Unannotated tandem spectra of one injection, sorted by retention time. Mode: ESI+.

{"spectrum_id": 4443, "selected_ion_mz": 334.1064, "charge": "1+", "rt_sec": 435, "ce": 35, "msms": [[170.1002, 100.0]]}

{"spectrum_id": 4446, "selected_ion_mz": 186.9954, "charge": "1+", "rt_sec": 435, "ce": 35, "msms": [[104.9919, 100.0]]}

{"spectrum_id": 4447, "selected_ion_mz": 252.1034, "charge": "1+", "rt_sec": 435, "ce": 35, "msms": [[170.1002, 100.0]]}

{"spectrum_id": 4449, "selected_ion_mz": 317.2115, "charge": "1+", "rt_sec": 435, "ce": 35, "msms": [[170.1002, 100.0]]}

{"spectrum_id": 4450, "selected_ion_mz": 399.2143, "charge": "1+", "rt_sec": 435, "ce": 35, "msms": [[170.0999, 100.0]]}

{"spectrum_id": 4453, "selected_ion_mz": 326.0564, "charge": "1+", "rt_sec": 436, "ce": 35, "msms": [[162.0500, 100.0]]}

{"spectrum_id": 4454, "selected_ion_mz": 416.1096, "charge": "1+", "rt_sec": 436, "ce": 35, "msms": [[170.0999, 100.0], [334.1059, 4.4]]}

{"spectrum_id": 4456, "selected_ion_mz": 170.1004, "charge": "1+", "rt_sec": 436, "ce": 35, "msms": [[40.6720, 49.8], [41.3886, 42.1], [50.7251, 100.0], [50.7985, 46.4], [53.1666, 52.0], [54.1130, 52.8], [64.5789, 44.9], [77.7671, 49.0], [93.3272, 49.4], [111.9094, 61.7], [142.2975, 49.0], [150.7622, 56.9]]}

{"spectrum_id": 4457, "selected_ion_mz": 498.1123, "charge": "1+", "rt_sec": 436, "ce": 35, "msms": [[170.1003, 100.0], [252.1034, 4.1], [334.1064, 14.4]]}

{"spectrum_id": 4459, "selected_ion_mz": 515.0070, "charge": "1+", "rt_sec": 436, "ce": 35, "msms": [[104.9920, 100.0], [186.9950, 81.0], [268.9981, 95.9]]}

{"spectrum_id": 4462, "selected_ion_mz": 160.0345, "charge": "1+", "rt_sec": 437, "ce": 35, "msms": [[72.0806, 2.0], [97.0277, 1.8], [101.9934, 2.0], [109.9953, 2.0], [118.8770, 1.8], [160.0340, 100.0]]}

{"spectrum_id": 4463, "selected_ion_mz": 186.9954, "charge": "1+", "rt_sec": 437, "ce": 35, "msms": [[48.9407, 17.1], [55.9096, 18.2], [79.0827, 17.0], [104.9919, 100.0], [105.9953, 97.9], [137.9328, 18.3], [183.9891, 16.8]]}

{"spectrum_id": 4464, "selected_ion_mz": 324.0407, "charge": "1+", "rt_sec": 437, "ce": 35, "msms": [[160.0343, 100.0]]}

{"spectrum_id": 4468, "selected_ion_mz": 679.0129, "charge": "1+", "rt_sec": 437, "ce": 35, "msms": [[104.9922, 67.6], [186.9953, 78.5], [268.9983, 100.0], [351.0012, 10.6], [433.0040, 32.1], [515.0068, 4.1]]}

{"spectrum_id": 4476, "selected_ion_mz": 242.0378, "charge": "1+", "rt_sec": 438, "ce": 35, "msms": [[160.0340, 100.0]]}

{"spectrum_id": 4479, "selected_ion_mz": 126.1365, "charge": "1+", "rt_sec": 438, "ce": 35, "msms": [[42.0416, 17.0], [44.0462, 7.9], [48.0744, 11.3], [49.0584, 7.8], [58.0698, 6.8], [60.0743, 10.7], [61.0916, 27.2], [62.0884, 100.0], [65.0866, 10.9], [86.9576, 4.1], [126.1360, 10.6]]}

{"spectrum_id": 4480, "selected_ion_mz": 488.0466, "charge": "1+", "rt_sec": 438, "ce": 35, "msms": [[160.0340, 100.0], [324.0401, 12.1]]}

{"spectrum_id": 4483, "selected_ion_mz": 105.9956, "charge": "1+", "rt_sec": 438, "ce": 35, "msms": [[47.4690, 68.2], [47.6361, 80.4], [47.7999, 74.6], [48.4011, 66.0], [64.0701, 100.0]]}

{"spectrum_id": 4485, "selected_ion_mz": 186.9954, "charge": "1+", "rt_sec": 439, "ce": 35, "msms": [[50.7257, 50.3], [53.1161, 44.9], [62.8831, 46.0], [81.4508, 52.6], [90.6610, 44.0], [141.9777, 54.3], [178.2869, 100.0]]}

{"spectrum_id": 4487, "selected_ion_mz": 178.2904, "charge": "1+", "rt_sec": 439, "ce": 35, "msms": [[52.9413, 90.0], [54.9808, 80.7], [61.9215, 68.3], [76.0458, 94.2], [137.0697, 100.0], [143.9919, 79.5], [145.1047, 81.6]]}

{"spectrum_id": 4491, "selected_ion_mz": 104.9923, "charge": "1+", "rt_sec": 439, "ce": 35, "msms": [[50.9410, 34.4], [64.0155, 100.0], [96.9462, 30.5]]}

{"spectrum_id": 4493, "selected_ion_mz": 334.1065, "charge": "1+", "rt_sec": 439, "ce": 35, "msms": [[169.9856, 7.3], [170.1002, 100.0]]}

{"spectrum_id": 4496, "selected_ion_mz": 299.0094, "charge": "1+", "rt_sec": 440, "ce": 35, "msms": [[135.0024, 100.0]]}

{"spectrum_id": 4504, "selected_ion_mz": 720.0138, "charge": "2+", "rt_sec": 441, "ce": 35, "msms": [[104.9921, 22.6], [186.9953, 54.1], [268.9984, 100.0], [270.0016, 5.2], [351.0014, 7.6], [433.0044, 36.8], [515.0075, 32.3], [597.0106, 7.6], [679.0131, 5.1]]}

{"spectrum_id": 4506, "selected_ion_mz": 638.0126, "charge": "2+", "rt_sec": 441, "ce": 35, "msms": [[104.9918, 30.3], [186.9948, 64.3], [228.9829, 4.1], [268.9977, 100.0], [270.0009, 6.9], [351.0005, 7.1], [433.0035, 32.0], [434.0066, 4.0], [515.0063, 24.5]]}

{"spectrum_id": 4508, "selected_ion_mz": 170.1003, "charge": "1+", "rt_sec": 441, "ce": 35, "msms": [[49.0523, 17.5], [76.8875, 18.5], [88.8731, 17.9], [149.0289, 18.0], [170.0996, 100.0]]}

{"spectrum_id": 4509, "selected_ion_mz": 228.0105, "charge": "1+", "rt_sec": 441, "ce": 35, "msms": [[104.9920, 100.0]]}

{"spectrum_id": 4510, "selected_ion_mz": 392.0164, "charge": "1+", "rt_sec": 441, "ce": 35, "msms": [[104.9923, 100.0], [186.9954, 52.5], [268.9985, 18.9]]}

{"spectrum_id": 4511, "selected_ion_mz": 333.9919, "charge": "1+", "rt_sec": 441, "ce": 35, "msms": [[169.9856, 100.0], [170.1001, 39.0]]}

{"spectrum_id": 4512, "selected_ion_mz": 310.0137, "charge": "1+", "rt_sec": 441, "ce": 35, "msms": [[104.9921, 100.0], [186.9952, 16.6]]}

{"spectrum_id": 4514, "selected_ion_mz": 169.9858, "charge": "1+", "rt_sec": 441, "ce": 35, "msms": [[42.0083, 8.7], [56.0329, 9.5], [65.9894, 8.6], [84.0936, 9.5], [123.9804, 8.6], [169.9853, 100.0]]}

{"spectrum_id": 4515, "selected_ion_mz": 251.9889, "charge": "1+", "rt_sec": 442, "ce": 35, "msms": [[169.9857, 100.0], [170.1002, 12.8]]}

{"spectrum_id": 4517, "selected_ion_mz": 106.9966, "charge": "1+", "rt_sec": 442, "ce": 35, "msms": [[41.3629, 43.8], [44.2013, 47.4], [47.5052, 44.5], [49.3556, 45.8], [50.7258, 100.0], [51.0250, 51.4], [52.9269, 57.2], [55.7667, 47.2], [58.3790, 52.7], [60.4982, 56.3], [64.5809, 49.5], [82.7963, 53.4], [100.0513, 54.8]]}

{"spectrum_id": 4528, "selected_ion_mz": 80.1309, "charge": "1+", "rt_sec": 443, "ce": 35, "msms": [[42.0416, 10.1], [44.0462, 31.9], [48.0744, 4.6], [58.0697, 4.5], [60.0743, 25.7], [61.0916, 6.1], [62.0884, 100.0]]}

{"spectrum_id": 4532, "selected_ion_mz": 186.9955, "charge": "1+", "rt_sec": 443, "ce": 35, "msms": [[104.9919, 100.0]]}

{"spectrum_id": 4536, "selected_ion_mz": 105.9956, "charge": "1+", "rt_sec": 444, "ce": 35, "msms": [[43.0873, 83.2], [44.0043, 92.3], [46.7401, 68.6], [46.8800, 69.8], [47.1834, 66.3], [50.7258, 100.0], [51.0790, 78.5], [57.2364, 66.2], [60.3790, 84.8], [61.1267, 76.1], [71.1544, 75.7], [71.7496, 78.6], [75.6832, 75.0], [82.4318, 73.9]]}

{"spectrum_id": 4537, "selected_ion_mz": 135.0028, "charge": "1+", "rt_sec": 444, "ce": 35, "msms": [[49.2811, 33.2], [51.1493, 35.6], [62.1847, 36.8], [62.9814, 100.0], [64.5867, 32.5], [64.7495, 33.3], [73.6583, 31.8], [135.0025, 47.8]]}

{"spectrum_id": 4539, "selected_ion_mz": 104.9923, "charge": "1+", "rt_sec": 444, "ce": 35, "msms": [[40.8482, 20.8], [41.2346, 26.2], [44.1214, 21.7], [49.1323, 19.7], [49.4770, 26.5], [50.3297, 25.2], [64.0155, 100.0], [84.3567, 21.9], [91.2829, 24.2], [99.5957, 21.6], [102.4670, 25.7]]}

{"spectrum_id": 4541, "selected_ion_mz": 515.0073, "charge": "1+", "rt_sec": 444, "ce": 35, "msms": [[104.9919, 100.0], [186.9949, 81.1], [268.9979, 88.3]]}

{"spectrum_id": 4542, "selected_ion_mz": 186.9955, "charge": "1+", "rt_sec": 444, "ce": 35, "msms": [[40.0352, 27.5], [74.0347, 32.3], [95.9180, 28.6], [104.9615, 34.5], [104.9919, 100.0], [105.9954, 71.2], [168.8466, 34.1]]}

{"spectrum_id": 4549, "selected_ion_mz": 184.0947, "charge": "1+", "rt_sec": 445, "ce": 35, "msms": [[125.0208, 67.0], [136.9834, 67.9], [142.8216, 79.2], [184.0940, 100.0]]}

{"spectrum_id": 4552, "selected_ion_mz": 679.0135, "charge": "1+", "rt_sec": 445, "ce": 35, "msms": [[104.9922, 67.6], [186.9953, 77.7], [268.9983, 100.0], [351.0012, 10.2], [433.0041, 34.5], [515.0068, 4.2]]}

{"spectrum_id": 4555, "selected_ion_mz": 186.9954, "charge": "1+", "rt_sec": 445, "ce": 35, "msms": [[46.3776, 14.7], [49.3682, 15.0], [59.2854, 13.6], [64.6179, 14.3], [69.9675, 14.4], [70.3326, 14.5], [72.8696, 13.1], [102.0601, 14.2], [118.7074, 13.5], [142.8677, 14.2], [178.2843, 100.0], [178.2946, 57.7]]}

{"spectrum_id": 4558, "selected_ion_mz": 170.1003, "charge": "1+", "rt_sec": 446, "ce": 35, "msms": [[68.0493, 11.5], [70.0648, 13.1], [111.0914, 27.5], [128.9530, 23.9], [170.0998, 100.0]]}

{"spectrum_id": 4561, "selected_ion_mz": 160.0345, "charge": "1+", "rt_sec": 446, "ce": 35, "msms": [[52.9495, 17.7], [55.0436, 17.4], [55.0538, 17.8], [61.9535, 19.7], [84.0220, 17.7], [103.1007, 18.3], [160.0341, 100.0]]}

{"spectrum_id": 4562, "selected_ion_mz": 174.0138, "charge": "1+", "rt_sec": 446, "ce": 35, "msms": [[40.1538, 54.1], [42.3245, 58.3], [44.0493, 100.0], [44.6736, 60.4], [55.1025, 66.1], [58.2616, 63.6], [64.2523, 55.3], [73.9449, 62.1], [124.5369, 66.8], [136.5097, 61.4], [149.5913, 63.8], [149.6033, 91.8], [149.6157, 97.9], [149.6287, 75.6], [149.6396, 76.1], [149.6515, 79.1], [170.0806, 55.4]]}

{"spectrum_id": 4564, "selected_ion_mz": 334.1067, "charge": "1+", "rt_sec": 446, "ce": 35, "msms": [[128.9532, 5.0], [169.9857, 13.2], [170.1002, 100.0]]}

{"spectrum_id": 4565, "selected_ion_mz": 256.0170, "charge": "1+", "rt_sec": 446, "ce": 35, "msms": [[104.9920, 7.9], [174.0136, 100.0], [195.9955, 9.1]]}

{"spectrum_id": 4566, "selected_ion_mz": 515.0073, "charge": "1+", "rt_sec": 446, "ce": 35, "msms": [[104.9919, 44.3], [106.9962, 6.8], [128.9530, 7.1], [186.9950, 25.3], [187.9984, 7.4], [189.0043, 100.0], [268.9979, 20.5], [270.0019, 5.9], [271.0065, 74.1], [353.0100, 12.0]]}

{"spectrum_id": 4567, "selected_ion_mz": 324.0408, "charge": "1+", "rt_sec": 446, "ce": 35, "msms": [[160.0343, 100.0]]}

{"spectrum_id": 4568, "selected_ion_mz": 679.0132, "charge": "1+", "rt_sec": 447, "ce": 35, "msms": [[104.9921, 83.2], [105.9954, 9.7], [186.9952, 92.6], [187.9986, 32.6], [189.0047, 7.3], [268.9983, 100.0], [270.0017, 51.8], [271.0074, 11.2], [351.0011, 9.0], [352.0040, 6.2], [433.0042, 17.6], [434.0075, 25.7]]}

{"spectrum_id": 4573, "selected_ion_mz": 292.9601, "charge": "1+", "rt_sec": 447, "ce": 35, "msms": [[128.9531, 100.0], [170.0997, 6.2]]}

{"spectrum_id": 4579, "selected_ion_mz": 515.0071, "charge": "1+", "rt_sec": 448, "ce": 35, "msms": [[189.0043, 100.0], [271.0073, 70.7], [353.0100, 14.0]]}

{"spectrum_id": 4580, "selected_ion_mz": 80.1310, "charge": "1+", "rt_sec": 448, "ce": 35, "msms": [[42.0416, 7.7], [44.0462, 27.2], [48.0744, 4.4], [60.0743, 26.1], [61.0916, 5.6], [62.0884, 100.0]]}

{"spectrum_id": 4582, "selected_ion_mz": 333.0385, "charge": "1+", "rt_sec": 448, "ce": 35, "msms": [[62.9815, 9.0], [189.0043, 100.0], [228.9968, 16.3]]}

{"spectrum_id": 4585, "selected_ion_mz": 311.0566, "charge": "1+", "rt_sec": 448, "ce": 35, "msms": [[62.9815, 5.8], [104.9920, 5.9], [189.0047, 100.0]]}

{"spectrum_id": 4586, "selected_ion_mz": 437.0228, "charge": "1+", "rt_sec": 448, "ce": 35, "msms": [[189.0044, 100.0], [355.0196, 34.8]]}

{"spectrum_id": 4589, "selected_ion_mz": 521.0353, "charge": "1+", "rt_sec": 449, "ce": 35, "msms": [[189.0047, 100.0], [355.0201, 4.6], [521.0350, 4.8]]}

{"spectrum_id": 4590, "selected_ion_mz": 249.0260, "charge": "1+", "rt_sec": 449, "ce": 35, "msms": [[62.9816, 82.3], [167.0228, 81.8], [189.0047, 100.0]]}

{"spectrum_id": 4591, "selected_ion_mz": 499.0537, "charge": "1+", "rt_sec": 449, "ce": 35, "msms": [[62.9816, 8.0], [167.0228, 45.4], [189.0047, 98.8], [355.0202, 100.0], [499.0533, 4.1]]}

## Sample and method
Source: Homo sapiens
MS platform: Thermo Orbitrap Fusion Lumos Tribrid
Study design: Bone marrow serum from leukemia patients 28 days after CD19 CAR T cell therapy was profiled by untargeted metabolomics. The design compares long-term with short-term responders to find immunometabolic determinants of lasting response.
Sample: time: day 28 after CAR T infusion; material: bone marrow serum; treatment: CD19 CAR T cell therapy; method: HILIC positive; clinical group: leukemia, long-term responder to CD19 CAR T therapy
Dataset: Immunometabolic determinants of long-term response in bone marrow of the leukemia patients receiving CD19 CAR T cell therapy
